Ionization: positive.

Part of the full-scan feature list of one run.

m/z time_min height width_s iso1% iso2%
174.989 0.80 4.8e3 7 - -
172.999 0.81 3.9e3 12 - -
216.086 0.81 2.5e3 3 - -
181.025 0.82 1.1e4 3 - -
258.130 0.82 3.9e3 14 - -
397.004 0.82 2.7e3 6 - -
388.066 0.83 4.2e3 6 - -
258.943 0.83 3.1e3 4 - -
196.985 0.83 2.9e3 6 - -
203.008 0.83 1.4e4 2 - -
293.054 0.83 5.5e3 4 - -
169.047 0.83 3.2e3 3 - -
113.034 0.84 2.0e4 5 - -
171.534 0.84 1.1e4 6 - -
152.056 0.84 9.8e3 10 - -
162.529 0.84 6.1e3 6 - -
346.018 0.84 6.0e3 6 - -
347.039 0.84 4.8e3 6 - -
412.981 0.84 4.2e3 6 - -
380.995 0.84 3.8e3 7 16 -
210.019 0.84 3.4e3 6 - -
180.539 0.84 3.1e3 7 - -
196.989 0.84 3.0e3 4 - -
405.054 0.84 2.8e3 5 - -
192.007 0.84 3.4e3 5 - -
264.048 0.84 3.1e3 3 - -
313.051 0.85 9.2e3 5 - -
464.096 0.85 4.9e3 3 19 -
251.084 0.85 4.2e3 6 - -
280.092 0.85 4.1e3 7 - -
216.017 0.85 3.4e3 2 - -
301.075 0.85 2.8e3 9 - -
262.060 0.86 2.8e3 2 - -
91.054 0.87 1.3e4 4 8 -
283.024 0.87 8.8e3 4 9 -
220.026 0.87 9.2e3 2 - -
204.061 0.87 6.2e3 3 - -
317.997 0.87 6.1e3 3 15 -
401.099 0.87 4.6e3 2 21 -
121.064 0.87 3.8e3 4 - -
